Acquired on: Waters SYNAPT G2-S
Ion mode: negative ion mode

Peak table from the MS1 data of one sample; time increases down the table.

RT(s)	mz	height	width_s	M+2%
358	557.332	1.6e2	64	-
358	429.152	1.5e2	38	-
358	667.062	1.4e2	29	-
358	113.926	1.3e2	49	-
361	295.179	2.0e2	12	-
361	196.062	2.0e2	78	-
361	323.152	1.5e2	49	-
361	223.026	1.4e2	26	-
361	565.325	1.4e2	46	-
361	585.363	1.3e2	46	-
361	194.989	1.3e2	35	-
361	379.214	1.2e2	26	-
364	239.067	1.9e2	55	-
364	287.185	1.7e2	81	-
364	310.149	1.7e2	142	-
364	441.198	1.6e2	44	-
364	266.006	1.5e2	40	-
364	443.304	1.5e2	15	-
364	253.082	1.4e2	32	-
364	409.184	1.2e2	24	-
367	251.095	1.8e2	101	-
367	327.217	1.8e2	32	-
367	378.918	1.4e2	52	-
367	717.476	1.4e2	41	-
367	627.410	1.2e2	29	-
367	162.019	1.2e2	40	-
370	176.961	2.5e2	142	-
370	283.155	2.2e2	44	-
370	492.358	2.0e2	58	-
370	383.144	1.7e2	29	-
370	223.134	1.6e2	93	-
373	806.414	2.7e2	79	-
373	293.140	2.1e2	151	-
373	235.064	2.0e2	26	-
373	321.005	2.0e2	26	-
373	235.925	1.8e2	145	-
373	129.017	1.6e2	81	-
373	455.143	1.6e2	98	-
373	229.952	1.5e2	41	-
373	405.191	1.5e2	35	-
373	225.112	1.5e2	12	-
376	315.253	2.5e2	391	-
376	1065.654	2.3e2	148	-
376	134.894	2.2e2	163	-
376	210.041	2.0e2	41	-
376	167.108	1.6e2	26	-
376	295.157	1.6e2	26	-
376	172.989	1.3e2	58	-
376	440.188	1.2e2	43	-
376	380.270	1.0e2	23	-
381	215.129	2.1e2	113	-
381	220.146	1.8e2	35	-
381	269.175	1.7e2	43	-
381	544.313	1.6e2	52	-
381	313.202	1.6e2	95	-
381	337.238	1.5e2	32	-
381	437.195	1.5e2	35	-
381	209.048	1.4e2	23	-
381	337.166	1.3e2	29	-
381	293.212	1.2e2	23	-
384	285.207	2.1e2	599	-
384	323.221	1.8e2	49	-
384	489.301	1.7e2	127	-
384	292.985	1.6e2	93	-
384	655.419	1.4e2	26	-
384	441.202	1.2e2	17	-
384	429.152	1.2e2	47	-
387	124.040	1.8e2	131	-
387	251.020	1.4e2	41	-
390	281.175	2.4e2	107	-
390	313.104	2.3e2	341	-
390	181.009	2.3e2	253	-
390	181.051	1.8e2	136	-
390	395.261	1.8e2	52	-
390	223.063	1.6e2	29	-
390	118.966	1.6e2	21	-
390	257.213	1.5e2	44	-
390	157.930	1.5e2	21	-
393	193.089	2.5e2	21	-
393	367.215	1.9e2	99	-
393	211.134	1.7e2	58	-
393	250.147	1.7e2	38	-
393	280.966	1.6e2	52	-
393	102.956	1.4e2	26	-
393	738.481	1.4e2	81	-
393	313.107	1.4e2	46	-
393	943.645	1.4e2	61	-
396	240.026	1.6e2	17	-
396	251.164	1.5e2	26	-
396	329.232	1.5e2	21	-
396	299.188	1.4e2	26	-
396	253.081	1.4e2	20	-
396	225.113	1.2e2	17	-
396	285.242	1.1e2	43	-
399	655.427	1.9e2	64	-
399	185.081	1.9e2	35	-
399	365.235	1.7e2	52	-
399	209.155	1.5e2	40	-
399	742.497	1.3e2	38	-
402	357.161	2.4e2	212	-
